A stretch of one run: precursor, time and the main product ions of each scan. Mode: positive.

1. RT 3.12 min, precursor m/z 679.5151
114.0896=501; 123.0441=92; 151.0401=165; 175.0346=103; 193.0791=149; 228.1584=165; 241.1016=103; 297.1842=100; 319.1225=107; 335.1767=325;
337.1035=815; 338.1053=333; 365.1340=999; 366.1369=344; 367.2147=115; 418.2010=96; 437.9192=96; 679.5126=402

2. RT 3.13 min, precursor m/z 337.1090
91.0551=232; 110.1052=214; 121.0629=250; 139.0407=196; 179.0634=223; 181.0482=241; 197.1140=366; 205.0554=196; 217.1547=196; 227.1312=268;
241.1355=214; 258.0831=375; 265.1858=232; 267.0929=223; 272.1037=214; 301.1553=205; 331.2543=223; 335.1817=999

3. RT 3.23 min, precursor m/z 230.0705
105.0329=308; 106.0339=58; 145.0174=34; 146.0857=26; 149.0585=999; 150.0621=181; 160.9905=51; 165.0059=32; 178.9984=29; 186.9550=39;
189.1134=41; 197.0116=60; 207.0540=30; 211.0603=26; 211.0946=513; 212.0969=103; 215.0228=67; 230.0692=549

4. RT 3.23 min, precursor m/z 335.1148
105.0320=252; 136.0910=192; 149.0585=511; 150.0603=681; 163.1113=178; 203.1723=178; 212.0841=163; 215.0243=185; 230.0679=999; 231.0636=215;
262.1886=252; 289.0730=163; 295.0408=281; 299.1868=170; 313.0641=244; 316.1227=244; 319.2788=229; 333.1371=170

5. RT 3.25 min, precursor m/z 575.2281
151.0362=148; 181.0483=97; 191.1255=89; 233.0791=120; 235.1286=97; 245.0755=89; 249.0554=97; 277.0685=101; 337.1048=214; 363.1874=89;
365.1349=999; 365.2287=101; 366.1381=381; 411.1728=101; 420.1712=97; 439.1266=113; 536.3253=109; 557.2727=97

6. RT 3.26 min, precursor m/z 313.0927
105.0330=238; 107.0476=57; 131.0468=59; 137.0983=53; 149.0584=999; 150.0616=59; 151.0367=194; 177.0900=53; 197.1169=55; 209.1584=55;
215.1380=55; 226.0210=78; 261.1480=67; 261.1858=93; 275.0832=55; 295.0864=69; 311.1127=80; 311.1382=84

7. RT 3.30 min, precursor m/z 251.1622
105.0657=48; 111.0838=43; 119.0827=38; 123.0807=36; 138.0976=36; 145.0614=53; 147.0485=43; 155.1070=41; 157.0992=40; 168.0718=36;
170.0779=36; 179.0635=38; 179.0821=41; 191.1041=40; 199.0980=43; 249.1067=45; 249.1460=122; 251.1608=999

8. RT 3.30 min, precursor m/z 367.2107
125.0436=35; 126.0818=40; 164.0776=34; 182.0824=50; 183.1005=43; 197.0805=38; 205.1096=38; 233.1071=39; 243.0918=74; 251.1233=286;
252.1218=41; 291.1566=67; 309.1662=88; 349.1902=65; 365.1342=999; 365.1898=123; 365.2254=48; 367.2058=543

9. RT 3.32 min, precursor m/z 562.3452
107.0476=84; 135.1279=91; 147.1013=84; 161.0838=121; 168.1002=88; 192.0997=88; 296.1158=95; 337.1099=179; 358.6512=91; 365.1303=99;
365.1755=88; 371.1685=88; 476.6629=91; 507.4911=88; 509.2304=88; 511.8943=102; 545.3166=113; 562.3420=999

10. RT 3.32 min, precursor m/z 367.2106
157.1042=28; 207.1000=38; 228.1711=47; 243.1006=34; 251.1245=128; 265.1352=31; 267.1515=37; 291.1570=36; 292.1646=27; 305.0951=39;
308.0609=26; 309.1681=152; 310.1681=68; 315.1006=30; 321.0931=27; 332.1957=26; 365.1335=999; 365.1921=208

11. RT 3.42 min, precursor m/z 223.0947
95.0885=60; 99.0408=107; 105.0302=65; 105.0704=65; 111.0788=97; 121.0411=78; 133.0972=99; 137.0924=65; 147.0412=57; 149.0951=99;
152.0789=55; 189.0915=63; 192.0749=76; 193.0902=60; 203.0897=78; 207.1047=76; 207.1364=57; 223.0919=999

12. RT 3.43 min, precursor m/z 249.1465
95.0846=69; 113.9560=47; 120.9952=57; 121.1001=47; 123.0441=52; 123.0860=66; 161.0080=47; 189.0825=52; 191.1089=47; 196.1216=49;
201.0412=62; 204.1057=59; 233.1208=62; 233.1564=44; 242.0967=52; 247.0889=54; 247.1308=103; 249.1441=999

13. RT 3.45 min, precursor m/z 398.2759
103.0760=238; 104.0837=68; 110.0406=57; 118.0911=57; 129.0884=193; 133.0833=134; 147.0987=229; 148.1063=95; 173.1133=117; 177.1081=180;
182.0743=59; 191.1271=108; 217.1398=83; 222.1046=62; 225.1043=87; 381.2436=136; 382.2516=106; 398.2725=999

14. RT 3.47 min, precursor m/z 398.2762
103.0739=240; 117.0898=82; 129.0899=244; 133.0833=98; 147.1009=334; 148.1028=39; 165.1069=41; 173.1165=248; 177.1139=87; 191.1268=64;
192.1281=40; 217.1421=43; 235.1499=56; 279.1811=36; 297.1922=44; 381.2475=246; 396.2038=49; 398.2724=999

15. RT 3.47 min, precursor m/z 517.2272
119.0849=98; 135.0771=86; 181.0792=94; 193.0516=86; 193.0958=98; 201.0356=94; 217.0816=98; 219.0722=109; 231.1339=86; 253.0670=101;
265.0791=94; 265.1082=94; 301.1560=101; 306.1343=133; 308.1622=90; 451.4819=101; 501.1750=98; 517.2232=999

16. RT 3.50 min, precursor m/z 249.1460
121.0620=75; 135.0816=75; 141.0948=81; 149.1291=72; 155.1021=107; 165.0927=81; 184.0649=75; 193.0568=66; 211.0632=72; 220.0974=66;
222.1165=75; 222.9350=63; 229.0816=78; 229.1251=69; 230.0741=78; 247.0825=101; 247.1270=113; 249.1452=999

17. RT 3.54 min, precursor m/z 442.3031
103.0745=202; 129.0885=145; 133.0833=60; 147.0397=30; 147.1008=267; 148.1047=40; 173.1151=212; 177.1079=32; 191.1243=70; 217.1438=60;
233.0775=61; 233.1499=38; 235.1493=51; 305.1956=32; 425.2730=130; 426.2805=51; 440.2497=46; 442.2990=999

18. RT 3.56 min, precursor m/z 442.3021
103.0731=162; 123.0441=216; 123.1125=162; 147.0998=292; 173.1164=205; 217.1079=146; 217.1390=146; 229.1372=146; 279.1732=292; 313.1028=200;
341.0925=151; 341.2247=146; 377.3956=162; 419.1204=162; 420.7092=157; 425.2787=146; 440.2257=178; 442.3004=999

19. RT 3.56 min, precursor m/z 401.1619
156.0560=163; 163.0732=177; 167.0688=667; 187.0721=249; 208.0509=401; 215.0704=172; 217.0840=999; 245.1393=198; 250.0568=172; 265.0874=175;
307.0985=218; 330.1078=361; 331.1153=598; 339.1217=335; 351.1207=315; 371.1423=169; 383.1447=661; 401.1666=578

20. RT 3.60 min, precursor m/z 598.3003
124.9992=185; 179.0714=44; 184.0711=674; 193.0902=44; 235.0737=51; 235.1011=46; 240.0901=46; 297.1601=55; 310.1791=48; 317.1720=44;
324.0961=46; 337.1110=56; 422.2152=48; 448.1674=46; 591.3639=44; 595.3428=76; 596.3600=62; 598.2972=999

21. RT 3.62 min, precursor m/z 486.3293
103.0737=120; 129.0891=124; 133.0836=56; 147.1000=182; 148.1072=21; 173.1146=90; 177.1138=26; 189.0914=22; 191.1265=77; 217.1436=33;
261.1068=32; 262.1621=22; 279.1798=22; 309.1331=22; 323.2041=30; 393.2353=25; 469.2983=88; 486.3255=999

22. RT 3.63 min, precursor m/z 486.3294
103.0726=97; 129.0885=208; 133.0834=69; 147.1007=82; 159.1215=67; 173.1152=164; 191.1281=129; 217.1406=92; 255.1172=67; 303.0910=69;
309.1959=97; 381.7879=72; 388.2206=72; 469.2963=213; 470.0360=69; 470.3014=119; 471.2064=82; 486.3252=999

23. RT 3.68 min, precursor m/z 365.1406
119.0848=108; 121.1002=104; 125.0938=177; 149.1243=112; 185.0816=173; 193.1206=186; 195.0984=999; 198.1118=121; 201.0947=195; 203.1259=147;
210.0996=112; 235.0825=108; 267.1547=143; 286.1127=130; 325.2425=108; 345.2262=419; 363.1419=143; 363.1780=177

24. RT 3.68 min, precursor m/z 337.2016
105.0677=428; 135.0793=489; 169.0449=428; 169.1250=449; 176.1569=530; 179.0023=428; 183.0306=428; 191.0183=449; 201.9895=449; 228.0851=428;
249.1222=510; 251.1035=469; 266.1678=428; 286.1093=469; 317.2252=489; 329.1336=591; 334.8499=489; 335.1828=999

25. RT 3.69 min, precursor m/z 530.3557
103.0741=130; 117.0909=40; 129.0920=49; 130.0981=31; 133.0837=31; 147.1013=94; 173.1154=36; 177.1107=30; 217.0750=31; 235.1488=26;
253.0795=26; 261.1648=27; 279.1816=30; 347.1695=28; 497.2288=25; 513.3262=50; 514.3320=52; 530.3524=999

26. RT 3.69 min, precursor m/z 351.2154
109.0293=30; 140.1118=28; 179.1167=27; 181.1152=25; 189.1215=25; 191.1337=27; 192.0784=27; 195.0988=49; 263.0995=37; 264.1282=25;
265.0948=27; 272.0939=26; 286.0723=26; 291.1521=25; 336.1558=26; 349.1583=90; 349.1956=149; 351.2122=999

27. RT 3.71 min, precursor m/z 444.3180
103.0725=83; 131.1042=115; 147.0997=142; 177.1122=61; 191.1230=72; 227.1276=54; 233.0757=100; 245.1345=53; 327.2151=51; 338.1065=51;
347.2186=51; 385.2402=78; 411.2705=61; 427.2880=91; 428.2980=54; 429.2074=59; 442.2124=51; 444.3134=999

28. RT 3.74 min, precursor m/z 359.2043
105.0325=210; 108.0289=35; 110.1052=32; 129.0660=36; 163.0742=550; 163.1003=41; 164.0762=80; 204.0762=32; 220.1090=32; 225.1211=34;
226.1434=32; 270.0970=35; 304.1927=34; 307.1890=46; 329.0974=78; 330.1080=42; 341.1915=34; 359.2016=999

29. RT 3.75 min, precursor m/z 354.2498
103.0745=999; 111.0816=80; 133.0856=80; 147.1004=690; 148.1040=123; 158.1099=103; 162.0693=93; 183.0117=83; 191.1254=126; 203.0702=90;
255.1446=83; 259.0828=93; 297.1978=90; 317.2026=90; 335.2209=110; 351.2163=149; 352.2152=594; 354.2464=548

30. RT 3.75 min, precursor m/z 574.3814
129.0886=36; 133.0833=48; 147.0998=104; 154.0613=29; 161.0912=29; 173.1139=62; 177.1125=36; 296.0746=33; 335.1408=28; 341.2246=28;
365.1349=155; 366.1413=33; 375.1894=48; 411.1201=28; 430.2746=28; 557.3474=59; 558.3585=59; 574.3784=999

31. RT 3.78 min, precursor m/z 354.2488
103.0740=106; 105.0351=74; 109.0646=85; 117.0671=91; 133.1063=94; 165.0927=65; 173.0805=68; 189.0887=82; 193.0847=71; 243.0442=68;
246.1348=68; 251.0557=71; 269.1112=77; 274.0981=82; 285.1852=68; 337.1275=68; 351.2108=206; 352.2167=999

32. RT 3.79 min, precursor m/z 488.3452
103.0785=98; 114.0898=168; 117.0864=152; 119.0870=94; 131.1056=265; 133.0856=98; 161.1140=90; 201.0947=94; 341.1622=98; 346.1747=101;
351.2535=94; 354.2295=101; 416.3166=94; 435.2646=125; 446.1410=94; 453.2781=144; 471.3166=140; 488.3416=999

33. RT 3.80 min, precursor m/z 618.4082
103.0760=41; 129.0750=54; 147.1017=87; 149.0611=32; 167.1066=40; 169.0848=32; 173.1160=64; 333.2219=31; 335.1840=44; 337.1066=40;
337.7081=31; 365.1350=54; 389.9659=32; 441.0658=32; 572.3161=35; 601.3796=35; 602.3748=33; 618.4048=999

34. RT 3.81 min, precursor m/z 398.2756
103.0737=500; 104.0792=211; 109.0639=166; 125.0969=96; 133.0854=92; 147.0996=877; 148.1043=159; 153.0882=89; 157.1041=92; 177.0910=92;
191.1270=159; 192.1314=111; 230.0589=104; 296.0849=89; 305.1679=144; 309.2029=92; 395.2390=163; 398.2724=999

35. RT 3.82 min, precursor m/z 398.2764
99.0450=70; 103.0739=674; 108.0889=81; 131.1069=75; 137.1273=75; 147.0998=643; 148.1030=83; 191.1242=89; 217.0827=125; 279.0543=72;
301.1214=78; 323.2074=83; 324.2000=92; 341.2126=89; 361.2765=83; 379.2891=95; 396.2400=97; 398.2726=999

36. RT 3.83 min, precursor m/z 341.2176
105.0324=557; 117.0886=64; 133.0841=145; 134.8368=70; 149.0636=67; 149.0927=88; 163.0736=999; 167.0655=137; 195.0983=112; 211.0921=75;
211.1304=118; 223.0804=134; 235.1743=67; 267.0299=102; 298.0588=91; 304.1581=78; 308.0923=72; 339.1237=110

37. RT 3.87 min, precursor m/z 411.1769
141.0972=132; 151.0721=169; 171.0464=122; 175.0504=153; 179.1087=153; 217.0828=999; 218.0832=280; 223.1667=143; 231.0915=127; 234.1281=153;
259.2174=132; 261.1075=148; 347.1113=143; 373.2164=148; 374.2289=159; 391.2362=238; 409.2098=153; 409.2507=137

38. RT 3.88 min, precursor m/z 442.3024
103.0750=296; 133.0857=75; 134.0346=49; 135.0863=53; 147.1012=347; 205.1466=53; 219.1134=51; 245.0164=57; 249.1447=59; 277.1546=51;
287.2000=65; 309.0843=55; 338.2017=53; 394.0559=61; 407.2501=65; 425.2398=71; 440.2303=51; 442.2992=999

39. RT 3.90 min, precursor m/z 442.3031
103.0750=115; 133.0824=70; 147.1010=341; 148.1071=47; 163.1113=47; 173.0910=51; 191.1286=66; 199.0728=60; 221.1368=59; 263.1502=47;
266.1873=49; 335.8475=49; 350.7508=57; 351.2150=47; 385.2437=55; 427.6621=51; 439.2641=49; 442.2992=999

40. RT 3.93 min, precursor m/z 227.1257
105.0331=87; 106.0362=57; 109.1002=62; 123.1125=57; 134.0990=57; 148.0869=59; 149.0603=151; 150.1366=62; 151.1070=62; 155.1060=104;
167.1040=72; 202.1251=69; 204.0858=67; 207.1339=126; 208.1076=62; 209.1497=136; 214.1127=62; 227.1245=999

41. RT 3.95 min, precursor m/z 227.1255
105.0311=58; 113.0622=64; 119.0805=70; 121.0980=64; 130.9521=61; 149.0558=117; 149.1316=75; 152.1083=64; 168.1105=61; 181.9429=61;
186.9530=78; 193.0957=75; 209.1462=72; 210.0305=67; 211.1359=78; 217.0845=75; 220.9713=64; 227.1241=999

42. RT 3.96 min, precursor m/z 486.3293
103.0735=164; 108.0538=34; 129.0924=49; 131.1046=47; 135.0493=39; 147.1013=221; 176.1068=38; 177.1166=39; 189.0450=61; 191.1260=54;
247.0821=57; 261.1101=35; 267.1223=41; 287.0921=42; 309.1891=57; 449.2479=42; 470.2950=46; 486.3268=999

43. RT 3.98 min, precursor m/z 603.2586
121.0630=41; 121.0980=29; 151.0777=30; 155.0600=39; 168.1002=32; 174.1047=35; 225.1759=29; 256.1504=30; 261.1069=249; 262.1122=57;
304.1790=32; 307.1125=38; 364.1748=30; 365.1339=999; 366.1360=394; 367.1437=83; 368.1394=34; 398.1789=38

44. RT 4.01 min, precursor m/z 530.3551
103.0744=110; 104.0695=37; 147.1025=210; 161.1141=36; 182.1548=40; 183.1033=37; 191.1221=54; 193.0571=37; 220.1239=36; 235.1553=71;
261.1101=97; 283.1577=37; 293.1718=55; 321.1609=49; 475.1493=42; 495.2943=39; 528.6729=43; 530.3521=999

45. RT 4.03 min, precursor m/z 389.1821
111.0447=103; 143.0887=34; 148.0435=33; 155.0700=158; 167.0729=38; 173.0802=116; 217.1032=48; 222.0929=32; 227.1194=40; 236.0775=47;
258.1016=34; 261.1329=50; 345.1544=73; 346.1584=36; 351.2123=61; 351.2480=33; 387.1356=40; 389.1783=999

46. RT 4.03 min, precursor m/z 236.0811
100.9898=26; 105.0326=157; 111.0430=35; 117.0914=24; 123.0076=23; 127.0737=16; 141.0214=29; 145.0157=39; 155.0684=65; 157.0125=28;
159.0314=19; 163.0255=42; 163.0738=528; 167.0425=20; 181.0391=16; 214.0833=25; 219.1459=19; 236.0799=999

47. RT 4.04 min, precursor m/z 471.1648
103.0761=26; 111.0415=26; 150.1141=26; 155.0671=25; 189.0424=28; 220.1452=23; 232.1204=27; 238.0843=27; 249.1071=25; 261.1075=25;
376.0786=33; 389.1893=37; 437.2000=24; 441.1665=24; 452.2301=28; 468.2740=34; 469.2365=28; 471.1624=999

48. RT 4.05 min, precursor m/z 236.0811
100.9883=12; 105.0329=251; 117.0895=85; 120.9942=10; 123.0426=33; 141.0227=13; 145.0159=11; 155.0690=35; 159.0308=17; 163.0746=999;
181.0404=10; 214.0853=20; 219.1512=20; 236.0800=336

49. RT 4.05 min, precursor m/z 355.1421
100.9921=20; 145.0163=21; 155.0701=110; 156.0715=67; 163.0275=50; 167.0418=25; 173.0780=18; 181.0614=26; 211.0658=24; 214.0853=103;
236.0794=999; 237.0821=50; 238.0783=30; 258.1004=47; 273.0627=97; 274.0648=29; 291.0728=40; 355.1380=111

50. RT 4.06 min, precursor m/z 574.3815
103.0769=107; 112.0856=61; 113.0551=57; 141.1128=89; 147.0703=57; 147.1009=172; 213.1075=83; 261.1074=294; 335.1836=96; 337.1043=395;
338.1080=179; 340.0655=109; 357.2296=68; 358.0782=79; 517.3203=68; 557.3610=68; 571.1282=83; 574.3798=999

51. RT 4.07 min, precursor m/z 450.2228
111.0426=66; 133.1063=38; 138.0578=39; 155.0688=104; 227.1266=124; 236.0807=38; 243.1284=51; 258.1014=38; 316.1567=38; 334.1517=38;
389.1761=42; 399.0999=45; 413.2126=98; 415.2450=77; 416.2096=38; 419.7148=42; 433.2057=999; 434.2077=146

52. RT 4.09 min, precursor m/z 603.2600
119.0849=73; 153.0923=45; 195.1344=42; 259.1502=59; 261.1067=317; 262.1086=96; 281.1140=58; 353.2350=45; 364.2015=45; 365.1346=999;
365.1792=58; 366.1371=265; 367.1403=65; 451.0510=47; 485.1560=45; 539.2068=44; 601.6289=51; 603.2576=204

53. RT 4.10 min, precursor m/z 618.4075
103.0747=117; 105.0685=52; 133.0863=55; 147.0995=98; 177.0913=55; 213.1306=46; 261.1094=56; 333.1712=46; 359.2188=47; 381.1810=62;
389.2282=44; 452.7542=43; 453.2891=43; 488.8633=46; 517.2999=43; 599.5427=110; 601.3713=50; 618.4052=999

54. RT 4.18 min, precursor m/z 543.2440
110.0343=37; 143.1038=47; 197.0833=37; 199.0924=38; 233.0754=38; 261.1088=73; 291.0865=37; 305.1367=43; 337.1037=50; 387.1990=42;
491.3618=42; 498.4885=172; 507.4976=43; 509.9862=57; 523.2800=54; 541.2825=79; 541.3157=47; 543.2402=999

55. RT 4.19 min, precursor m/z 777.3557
133.0640=22; 135.0789=17; 244.1396=19; 293.0754=19; 295.0972=16; 371.2221=16; 413.7367=17; 417.1500=19; 433.2108=19; 473.1995=33;
489.0436=17; 544.2405=17; 574.7494=18; 650.3107=18; 689.2970=39; 711.3654=17; 775.4293=17; 777.3503=999

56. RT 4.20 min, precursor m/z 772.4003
105.0661=230; 111.0429=517; 137.0925=241; 155.0665=758; 173.0786=326; 183.1194=213; 217.1042=275; 237.1429=196; 261.1296=286; 323.1721=393;
403.1734=196; 433.2032=719; 434.2101=404; 455.1325=196; 477.2306=303; 649.3044=505; 755.3760=303; 772.3903=999

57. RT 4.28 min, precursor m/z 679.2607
97.0958=76; 119.0826=79; 143.0863=102; 155.0846=90; 156.0815=96; 161.0988=82; 165.1284=79; 299.1977=82; 330.1080=79; 337.1025=565;
338.1050=134; 344.9623=82; 365.1364=999; 366.1356=242; 367.1411=105; 444.0898=87; 587.3480=82; 645.6102=82

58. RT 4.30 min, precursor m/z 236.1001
105.0320=354; 107.0831=79; 117.0922=98; 118.0565=82; 125.0969=131; 134.0369=88; 153.0144=75; 155.0674=105; 163.0725=393; 165.0262=75;
191.0318=115; 209.0451=210; 217.1088=360; 218.1116=128; 227.0556=108; 234.0813=174; 234.1190=95; 236.0970=999

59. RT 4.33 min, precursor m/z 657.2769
107.0846=97; 127.0390=97; 167.1143=97; 215.0854=105; 261.0354=101; 261.1478=124; 269.1144=97; 296.2834=97; 313.8313=112; 326.8543=105;
334.1843=108; 345.1908=97; 387.1977=139; 410.2056=108; 489.3097=194; 524.7349=108; 596.2909=101; 657.2744=999

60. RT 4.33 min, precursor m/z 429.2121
123.0794=101; 149.0222=101; 201.0760=240; 205.0502=282; 237.0914=120; 251.2042=105; 260.1185=124; 261.1073=225; 264.1184=113; 292.1366=113;
357.1992=101; 375.2365=128; 377.2299=98; 393.2610=109; 415.2245=131; 427.2160=139; 427.2518=207; 429.2065=999

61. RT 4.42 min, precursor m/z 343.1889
103.0551=46; 105.0325=500; 106.0371=44; 113.0199=49; 163.0741=999; 164.0750=126; 172.0671=47; 207.0973=44; 243.0965=115; 257.0708=47;
257.0963=47; 271.0848=46; 282.0781=46; 305.2061=58; 307.1995=57; 311.2186=64; 341.2766=62; 343.1878=82

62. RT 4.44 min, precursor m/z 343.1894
105.0324=198; 106.0366=61; 107.0521=23; 138.9962=22; 141.0925=23; 155.1059=22; 163.0741=999; 164.0771=137; 207.1447=23; 211.1296=33;
223.1301=43; 229.1522=28; 237.0990=23; 243.0952=104; 260.1176=29; 263.0941=23; 323.2234=25; 343.1872=70

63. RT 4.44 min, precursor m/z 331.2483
105.0336=132; 109.1014=96; 113.0932=86; 116.0582=57; 148.9859=66; 149.0592=999; 150.0620=107; 167.1426=55; 173.0648=59; 175.1503=55;
241.1572=71; 277.2124=77; 278.2168=57; 293.2114=107; 294.2070=114; 295.2249=198; 296.2311=59; 329.1243=57

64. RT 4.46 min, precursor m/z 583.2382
102.0653=100; 124.0829=145; 127.0704=111; 132.1036=103; 133.0834=145; 145.0919=100; 146.0917=103; 168.1105=122; 201.1089=107; 250.0807=107;
283.9545=126; 301.1905=107; 311.1114=103; 365.1328=249; 425.2439=115; 467.1916=107; 581.3524=153; 583.2361=999

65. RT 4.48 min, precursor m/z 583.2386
127.1107=102; 147.0991=102; 149.0975=125; 168.1001=98; 210.0477=102; 215.1088=95; 221.0747=95; 225.1341=98; 265.1243=95; 267.1157=144;
267.1572=95; 299.8325=114; 365.1349=125; 567.3000=132; 580.3401=121; 581.3181=106; 581.3623=340; 583.2344=999

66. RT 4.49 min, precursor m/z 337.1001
129.0706=31; 146.0688=29; 192.1079=48; 196.0909=29; 198.0698=33; 219.1633=30; 250.0806=38; 257.1887=30; 265.1373=33; 277.0685=30;
289.1709=33; 294.1484=29; 295.1450=30; 301.2125=29; 319.2290=33; 335.1833=108; 335.2227=60; 337.1028=999

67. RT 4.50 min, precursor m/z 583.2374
209.0432=76; 211.0949=87; 216.1743=79; 224.0928=84; 246.1036=76; 247.1745=84; 261.1093=84; 337.1103=115; 365.1407=208; 400.1808=90;
424.6985=82; 519.3293=93; 523.2162=87; 580.3486=135; 581.2256=82; 581.2965=96; 581.3633=200; 583.2364=999

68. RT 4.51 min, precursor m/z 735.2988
111.0460=24; 118.0825=21; 131.0809=24; 143.1045=30; 151.0753=19; 343.1886=22; 393.2218=21; 399.2269=25; 416.2395=18; 467.2731=18;
543.3418=26; 571.2419=21; 691.3043=23; 697.3248=20; 707.1664=19; 714.3126=33; 732.3379=21; 735.2935=999

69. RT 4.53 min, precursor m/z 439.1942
95.0478=75; 119.0936=83; 120.0153=86; 135.1186=66; 145.0351=69; 163.1113=66; 163.1392=66; 183.0979=66; 184.0703=66; 211.1644=66;
227.0594=66; 235.1256=72; 309.1297=72; 352.1335=72; 379.1047=69; 436.2648=75; 437.2524=141; 439.1901=999

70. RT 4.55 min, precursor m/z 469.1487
163.0757=15; 229.1432=15; 243.1559=15; 261.1053=74; 267.1840=16; 283.1589=15; 305.0500=16; 321.1288=16; 353.6985=16; 383.2386=18;
401.2595=17; 435.3213=16; 436.2880=19; 466.2452=34; 466.2784=23; 467.1909=19; 467.2514=21; 469.1454=999

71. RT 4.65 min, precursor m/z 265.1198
107.0847=24; 110.0385=28; 111.0461=26; 129.0232=31; 139.0079=24; 141.0225=36; 151.1804=30; 185.0078=107; 201.1089=24; 203.0219=50;
207.2077=25; 221.0305=32; 229.0885=159; 231.0820=43; 239.0575=34; 257.0663=127; 263.1206=47; 265.1183=999

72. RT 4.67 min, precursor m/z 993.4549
147.0847=18; 155.0693=59; 181.1019=27; 257.0965=25; 359.2126=17; 389.2167=17; 473.2137=40; 544.2463=20; 563.3721=25; 689.2919=27;
690.3063=20; 759.3413=42; 760.3282=19; 905.4007=31; 973.4410=19; 988.5139=21; 989.4948=61; 993.4514=999

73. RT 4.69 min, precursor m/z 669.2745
129.0667=71; 141.0674=125; 168.1055=125; 170.1014=71; 215.1298=71; 223.1164=79; 225.0598=88; 228.0913=77; 231.0796=79; 263.1633=97;
298.1861=71; 324.1860=71; 330.3759=97; 335.2032=74; 345.6944=74; 353.1907=114; 365.1280=71; 669.2702=999

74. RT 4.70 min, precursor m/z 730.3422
97.0998=102; 111.0438=238; 143.0807=117; 147.0562=102; 155.0672=154; 173.0814=176; 217.1037=212; 219.0746=355; 335.1979=113; 393.2215=128;
433.2049=190; 455.1860=132; 477.2254=110; 691.3071=172; 713.3122=999; 714.3090=384; 715.3148=190; 730.3346=326

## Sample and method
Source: Homo sapiens
MS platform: maXis
Sample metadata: material: skin swab
Study: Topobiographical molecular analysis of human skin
